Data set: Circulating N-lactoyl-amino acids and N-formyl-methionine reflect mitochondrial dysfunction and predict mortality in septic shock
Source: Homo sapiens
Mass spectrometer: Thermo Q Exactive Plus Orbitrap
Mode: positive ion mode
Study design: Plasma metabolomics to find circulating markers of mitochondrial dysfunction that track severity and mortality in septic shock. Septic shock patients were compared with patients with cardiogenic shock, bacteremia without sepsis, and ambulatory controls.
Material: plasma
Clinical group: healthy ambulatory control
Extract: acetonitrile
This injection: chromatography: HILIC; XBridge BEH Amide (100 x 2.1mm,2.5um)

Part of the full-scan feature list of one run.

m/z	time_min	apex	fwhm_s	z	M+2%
120.056	1.41	4.3e5	5	-	-
169.085	1.41	2.6e5	5	-	-
96.044	1.45	6.6e5	5	-	-
185.115	1.45	5.2e5	6	-	-
581.239	1.47	6.9e5	5	1	-
172.133	1.47	6.6e5	8	-	-
142.123	1.47	3.1e5	8	-	-
595.493	1.47	2.7e5	5	-	-
131.107	1.47	2.1e5	6	-	-
183.101	1.47	1.2e5	6	-	-
93.021	1.47	8.6e4	7	-	-
613.523	1.47	7.4e4	5	-	-
816.589	1.49	4.5e5	5	1	-
870.600	1.49	3.8e5	6	1	-
854.568	1.49	3.7e5	6	-	-
198.128	1.49	3.1e5	5	-	-
856.584	1.49	3.0e5	5	-	-
894.600	1.49	2.9e5	6	1	-
828.550	1.49	2.7e5	5	1	-
858.598	1.49	2.5e5	5	-	-
868.652	1.49	1.9e5	4	-	-
848.652	1.49	1.9e5	12	-	-
98.984	1.49	1.8e5	5	-	-
846.637	1.49	1.7e5	5	-	-
92.507	1.49	1.4e5	5	-	-
610.503	1.49	1.4e5	12	-	-
593.476	1.49	1.1e5	14	-	-
822.634	1.51	5.0e5	9	1	25
764.557	1.51	4.3e5	6	1	-
325.248	1.51	3.3e5	6	-	-
840.621	1.51	3.3e5	8	1	-
822.598	1.51	2.9e5	8	1	-
820.583	1.51	2.9e5	6	1	-
88.287	1.51	2.2e5	7	-	-
85.173	1.51	1.8e5	6	-	-
363.216	1.51	1.8e5	7	-	-
846.598	1.51	1.7e5	5	-	-
92.843	1.51	1.7e5	8	-	-
227.164	1.51	1.4e5	6	-	-
850.666	1.51	1.4e5	9	-	-
158.060	1.51	1.3e5	19	-	-
92.955	1.51	1.2e5	7	-	-
824.612	1.51	1.1e5	11	-	-
88.399	1.51	1.1e5	7	-	-
876.681	1.51	9.4e4	14	-	-
251.185	1.51	8.1e4	6	-	-
89.952	1.52	5.7e5	6	-	-
750.543	1.52	5.5e5	6	1	-
778.537	1.52	4.8e5	7	1	-
748.526	1.52	3.5e5	6	1	-
752.558	1.52	3.4e5	8	1	-
86.838	1.52	3.2e5	6	-	-
776.558	1.52	1.8e5	5	-	-
84.506	1.52	1.6e5	6	-	-
195.639	1.52	1.3e5	6	-	-
752.522	1.52	1.3e5	7	-	-
85.508	1.52	8.9e4	6	-	-
770.567	1.54	6.7e5	7	1	-
84.060	1.54	6.1e5	7	-	-
794.567	1.54	3.7e5	6	1	-
724.526	1.54	3.3e5	7	1	-
764.523	1.54	2.0e5	7	1	-
740.557	1.54	1.2e5	6	-	-
178.086	1.54	1.1e5	9	-	-
85.841	1.54	1.1e5	8	-	-
82.506	1.54	1.0e5	6	-	-
778.573	1.54	9.6e4	6	-	-
166.026	1.54	8.2e4	12	-	-
196.143	1.54	7.7e4	6	-	-
98.984	1.56	6.6e5	6	-	-
431.315	1.56	5.8e5	6	1	-
211.144	1.56	4.8e5	8	-	-
130.065	1.56	4.3e5	4	-	-
189.639	1.56	3.1e5	8	-	-
766.538	1.56	2.4e5	6	1	-
84.730	1.56	2.3e5	7	-	-
90.400	1.56	2.2e5	8	-	-
87.621	1.56	2.2e5	7	-	-
728.521	1.56	1.7e5	5	-	-
90.091	1.56	1.5e5	17	-	-
140.010	1.56	1.4e5	11	-	-
189.890	1.56	1.2e5	7	-	-
196.097	1.56	1.1e5	9	-	-
726.541	1.56	1.0e5	5	-	-
125.000	1.58	7.0e5	11	-	-
704.522	1.58	6.6e5	5	-	-
135.101	1.58	6.2e5	5	-	-
81.393	1.58	5.0e5	6	-	-
718.573	1.58	4.3e5	6	1	-
742.537	1.58	3.0e5	6	1	-
716.522	1.58	2.4e5	5	-	-
796.524	1.58	2.3e5	9	-	-
81.504	1.58	2.1e5	7	-	-
740.522	1.58	2.1e5	7	1	-
720.552	1.58	1.9e5	7	1	-
716.558	1.58	1.9e5	6	-	-
718.536	1.58	1.9e5	5	-	-
81.169	1.58	1.8e5	6	-	-
196.647	1.58	8.5e4	8	-	-
87.733	1.58	7.9e4	8	-	-
170.117	1.58	7.9e4	9	-	-
81.617	1.58	7.8e4	6	-	-
81.280	1.58	6.8e4	5	-	-
175.086	1.60	6.0e5	28	-	-
329.232	1.60	3.8e5	5	-	-
86.096	1.60	2.7e5	15	-	-
203.081	1.60	2.3e5	11	-	-
211.082	1.60	1.9e5	4	-	-
720.586	1.60	1.7e5	7	-	-
191.081	1.60	1.6e5	11	-	-
143.106	1.60	1.6e5	5	-	-
157.076	1.60	1.5e5	15	-	-
168.102	1.60	1.2e5	15	-	-
428.374	1.62	6.3e5	6	1	-
146.063	1.62	5.3e5	6	-	-
197.128	1.62	5.2e5	7	-	-
344.243	1.62	5.0e5	5	-	-
256.299	1.62	4.7e5	5	-	-
284.331	1.62	3.3e5	4	-	-
774.562	1.62	2.6e5	6	-	-
228.268	1.62	2.4e5	5	-	-
72.081	1.62	2.0e5	18	-	-
230.248	1.62	1.7e5	5	-	-
661.527	1.62	1.3e5	6	-	-
450.357	1.62	1.2e5	5	-	-
182.081	1.62	1.2e5	6	-	-
414.357	1.62	1.0e5	5	-	-
185.117	1.62	9.6e4	5	-	-
650.437	1.62	8.2e4	7	-	-
512.467	1.62	6.0e4	6	-	-
136.062	1.62	4.9e4	7	-	-
757.620	1.64	7.3e5	6	-	-
816.620	1.64	6.5e5	12	1	-
78.173	1.64	6.2e5	5	-	-
727.574	1.64	6.0e5	5	1	-
813.678	1.64	5.5e5	7	1	-
904.589	1.64	5.0e5	6	1	-
809.648	1.64	4.7e5	5	1	-
627.534	1.64	4.6e5	6	1	-
647.511	1.64	3.6e5	5	-	-
396.310	1.64	2.7e5	5	1	-
78.285	1.64	2.6e5	6	-	-
717.588	1.64	2.5e5	6	-	-
799.668	1.64	2.1e5	6	1	-
725.558	1.64	2.1e5	6	-	-
422.326	1.64	2.1e5	5	-	-
715.575	1.64	2.0e5	5	-	-
842.636	1.64	1.9e5	15	1	-
78.061	1.64	1.8e5	5	-	-
75.059	1.64	1.7e5	5	-	-
167.106	1.64	1.7e5	7	-	-
876.558	1.64	1.6e5	5	-	-
887.563	1.64	1.5e5	4	-	-
687.543	1.64	1.5e5	5	-	-
386.326	1.64	1.5e5	5	-	-
575.503	1.64	1.4e5	5	-	-
603.534	1.64	1.3e5	6	-	-
599.503	1.64	1.1e5	5	-	-
723.541	1.64	1.1e5	5	-	-
157.083	1.64	9.9e4	5	-	-
85.028	1.64	9.7e4	6	-	-
807.635	1.64	7.8e4	5	-	-
369.383	1.64	7.7e4	6	-	-
870.667	1.64	7.5e4	6	-	-
594.483	1.64	7.2e4	5	-	-
132.044	1.64	7.1e4	8	-	-
107.060	1.64	6.7e4	8	-	-
385.378	1.64	6.1e4	5	-	-
314.146	1.64	5.3e4	6	-	-
100.076	1.66	4.2e5	8	-	-
552.402	1.66	2.4e5	6	1	-
394.295	1.66	2.4e5	6	-	-
506.361	1.66	2.2e5	7	-	-
592.469	1.66	1.1e5	5	-	-
199.001	1.66	6.4e4	20	-	-
372.310	1.68	7.0e5	6	1	-
158.117	1.68	3.7e5	9	-	-
844.652	1.68	2.9e5	8	1	-
300.134	1.68	1.2e5	22	-	-
494.360	1.68	9.9e4	5	-	-
156.102	1.68	9.8e4	11	-	-
140.107	1.68	9.6e4	9	-	-
192.113	1.68	5.9e4	6	-	-
206.067	1.68	5.8e4	28	-	-
144.982	1.68	5.3e4	8	-	-
572.371	1.70	5.7e5	6	1	-
548.369	1.70	5.2e5	7	1	-
550.386	1.70	4.6e5	6	1	-
118.086	1.70	4.0e5	9	-	-
285.123	1.70	3.5e5	9	1	-
125.071	1.70	2.6e5	9	-	-
538.385	1.70	1.8e5	6	-	-
195.113	1.70	1.6e5	13	-	-
154.086	1.70	1.1e5	24	-	-
176.090	1.70	8.1e4	24	-	-
112.076	1.70	4.7e4	37	-	-
149.023	1.72	2.3e5	240	-	-
358.295	1.72	2.2e5	6	-	-
466.329	1.72	2.2e5	5	-	-
562.327	1.72	2.1e5	5	-	-
536.371	1.72	1.4e5	6	-	-
131.090	1.72	1.3e5	5	-	-
604.408	1.72	9.2e4	5	-	-
166.062	1.72	6.7e4	10	-	-
159.113	1.72	5.1e4	13	-	-
874.783	1.72	4.8e4	30	-	-
87.055	1.72	4.5e4	8	-	-
580.409	1.74	5.4e5	5	1	-
356.279	1.74	3.9e5	6	1	-
566.321	1.74	3.3e5	6	-	-
438.297	1.74	2.1e5	5	-	-
602.392	1.74	2.0e5	5	-	-
478.328	1.74	2.0e5	10	-	-
560.310	1.74	1.9e5	5	-	-
504.344	1.74	1.2e5	16	-	-
530.322	1.74	9.3e4	6	-	-
804.453	1.74	5.4e4	11	-	-
399.346	1.74	5.3e4	12	-	-
172.152	1.74	4.1e4	55	-	-
508.339	1.76	4.5e5	8	1	-
302.214	1.76	3.0e5	6	-	-
130.083	1.76	1.2e5	6	-	-
479.333	1.76	1.2e5	6	-	-
366.263	1.76	1.1e5	6	-	-
228.232	1.76	6.5e4	23	-	-
135.080	1.76	5.7e4	19	-	-
117.102	1.76	3.8e4	13	-	-
578.392	1.78	6.9e5	8	1	-
104.107	1.78	5.1e5	10	-	-
528.309	1.78	3.5e5	7	1	-
124.083	1.78	2.3e5	7	-	-
502.328	1.78	1.5e5	12	-	-
205.086	1.78	7.6e4	97	-	-
151.086	1.78	7.1e4	13	-	-
124.334	1.78	6.4e4	7	-	-
122.096	1.78	5.5e4	88	-	-
86.096	1.80	2.5e5	18	-	-
495.974	1.80	1.2e5	7	-	-
132.102	1.80	6.4e4	12	-	-
327.008	1.80	6.2e4	16	-	-
540.305	1.80	4.1e4	16	-	-
126.091	1.82	5.2e5	5	-	-
88.076	1.82	4.1e5	5	-	-
504.309	1.82	3.0e5	7	1	-
427.361	1.82	2.5e5	5	-	-
72.081	1.82	1.9e5	21	-	-
627.533	1.82	1.4e5	5	1	-
989.654	1.82	1.4e5	5	-	-
78.285	1.82	6.0e4	6	-	-
100.039	1.82	4.3e4	45	-	-
715.573	1.82	4.0e4	5	-	-
84.081	1.82	3.6e4	7	-	-
424.342	1.84	4.5e5	7	-	-
398.326	1.84	4.4e5	6	1	-
689.558	1.84	3.0e5	8	-	-
673.527	1.84	2.9e5	7	-	-
516.306	1.84	1.9e5	11	-	-
78.173	1.84	1.3e5	6	-	-
111.055	1.84	1.3e5	11	-	-
780.455	1.84	1.3e5	12	1	-
552.377	1.84	1.0e5	7	-	-
758.624	1.84	1.0e5	10	-	-
123.055	1.84	9.0e4	15	-	-
97.040	1.84	9.0e4	100	-	-
492.307	1.84	6.5e4	8	-	-
119.085	1.84	6.4e4	29	-	-
116.107	1.84	6.0e4	17	-	-
279.159	1.84	5.4e4	97	-	-
124.076	1.84	5.1e4	9	-	-
314.146	1.84	4.8e4	84	-	-
464.282	1.84	4.5e4	10	-	-
141.102	1.84	4.4e4	13	-	-
223.169	1.84	2.9e4	7	-	-
389.268	1.84	2.7e4	11	-	-
500.275	1.86	3.0e5	8	1	-
86.060	1.86	2.0e5	12	-	-
725.556	1.86	1.1e5	13	1	-
396.310	1.86	1.1e5	7	-	-
175.034	1.86	5.7e4	7	-	-
217.107	1.86	5.6e4	16	-	-
603.534	1.86	5.2e4	5	-	-
447.310	1.86	4.8e4	19	-	-
517.330	1.86	4.4e4	5	-	-
880.588	1.86	4.2e4	5	-	-
824.554	1.86	4.1e4	10	-	-
243.134	1.86	4.0e4	7	-	-
223.133	1.86	3.5e4	11	-	-
170.117	1.86	3.4e4	7	-	-
241.143	1.86	3.1e4	11	-	-
648.514	1.86	3.1e4	9	-	-
138.091	1.86	2.8e4	5	-	-
454.292	1.88	6.6e5	7	1	-
584.257	1.88	2.5e5	10	1	-
372.310	1.88	2.4e5	9	-	-
192.159	1.88	2.1e5	10	-	-
145.076	1.88	1.5e5	11	-	-
181.097	1.88	1.1e5	10	-	-
269.113	1.88	8.1e4	10	-	-
115.050	1.88	8.1e4	12	-	-
723.540	1.88	7.7e4	12	-	-
805.553	1.88	4.4e4	10	-	-
697.524	1.88	4.2e4	9	-	-
822.635	1.88	3.9e4	10	-	-
85.051	1.88	2.9e4	9	-	-
773.652	1.88	2.7e4	6	-	-
175.090	1.88	2.6e4	7	-	-
218.092	1.90	6.8e5	12	1	-
370.295	1.90	6.7e5	18	1	-
88.076	1.90	4.4e5	5	-	-
490.290	1.90	1.6e5	7	-	-
476.276	1.90	1.2e5	7	-	-
330.246	1.90	9.0e4	7	-	-
213.098	1.90	6.8e4	11	-	-
796.524	1.90	6.5e4	11	-	-
552.401	1.90	4.8e4	12	-	-
142.032	1.90	4.7e4	7	-	-
846.665	1.90	4.2e4	13	-	-
170.071	1.90	4.2e4	11	-	-
868.652	1.90	4.2e4	11	-	-
346.009	1.90	3.9e4	40	-	-
147.055	1.90	3.4e4	40	-	-
807.633	1.90	3.2e4	9	-	-
349.139	1.90	3.0e4	12	-	-
313.153	1.90	3.0e4	21	-	-
843.639	1.90	3.0e4	10	-	-
392.278	1.90	2.8e4	7	-	-
480.344	1.92	6.6e5	24	1	-
173.071	1.92	2.0e5	18	-	-
222.098	1.92	1.0e5	10	-	-
161.018	1.92	8.3e4	11	-	-
182.069	1.92	8.3e4	13	-	-
138.066	1.92	7.1e4	10	-	-
93.021	1.92	6.8e4	29	-	-
337.142	1.92	6.6e4	40	-	-
168.065	1.92	6.3e4	25	-	-
144.982	1.92	6.3e4	17	-	-
540.364	1.92	5.7e4	6	-	-
208.133	1.92	5.0e4	18	-	-
155.106	1.92	4.8e4	13	-	-
605.236	1.92	4.3e4	7	-	-
196.097	1.92	4.3e4	12	-	-
225.036	1.92	4.2e4	5	-	-
833.585	1.92	4.2e4	5	-	-
140.070	1.92	3.9e4	25	-	-
109.101	1.92	3.2e4	35	-	-
876.798	1.92	2.9e4	24	-	-
875.788	1.92	2.7e4	5	-	-
118.086	1.94	6.3e5	12	-	-
590.321	1.94	6.3e4	9	-	-
592.336	1.94	2.9e4	12	-	-
285.057	1.94	2.8e4	6	-	-
188.092	1.94	2.6e4	10	-	-
566.321	1.96	3.0e5	13	1	-
142.086	1.96	1.5e5	17	-	-
344.227	1.96	7.3e4	13	-	-
167.081	1.96	5.9e4	18	-	-
532.338	1.96	4.7e4	17	-	-
141.066	1.96	4.1e4	16	-	-
551.388	1.96	3.6e4	21	-	-
283.175	1.96	3.4e4	10	-	-
562.327	1.98	1.9e5	12	1	-
560.311	1.98	1.6e5	16	1	-
256.175	1.98	6.1e4	10	-	-
582.295	1.98	5.3e4	15	-	-
603.395	1.98	4.2e4	7	-	-
166.086	1.98	3.6e4	31	-	-
198.185	1.98	2.9e4	9	-	-
414.336	1.98	2.8e4	10	-	-
88.076	2.00	3.6e5	13	-	-
266.172	2.00	5.1e4	15	-	-
185.124	2.00	4.2e4	9	-	-
146.980	2.00	3.9e4	15	-	-
109.076	2.00	3.6e4	21	-	-
144.065	2.00	3.5e4	24	-	-
226.180	2.02	4.3e5	19	1	-
244.190	2.02	3.9e5	19	-	-
195.123	2.02	3.3e5	11	-	-
580.408	2.02	3.2e5	11	-	-
582.423	2.02	3.1e5	16	-	-
239.149	2.02	2.0e5	12	-	-
125.107	2.02	1.8e5	12	-	-
604.408	2.02	6.6e4	15	-	-
298.096	2.02	6.4e4	11	-	-
573.374	2.02	6.2e4	11	-	-
165.066	2.02	4.1e4	12	-	-
220.108	2.02	3.3e4	9	-	-
887.562	2.02	2.9e4	6	-	-
476.305	2.02	2.8e4	7	-	-
364.142	2.02	2.7e4	18	-	-
197.092	2.02	2.6e4	11	-	-
494.354	2.02	2.4e4	15	-	-
243.181	2.04	2.1e5	12	-	-
151.096	2.04	1.3e5	10	-	-
300.199	2.04	1.1e5	33	-	-
905.593	2.04	6.5e4	6	-	-
388.254	2.04	3.6e4	12	-	-
525.415	2.04	3.1e4	6	-	-
200.128	2.06	4.8e4	18	-	-
168.123	2.06	4.3e4	9	-	-
207.110	2.08	1.2e5	12	-	-
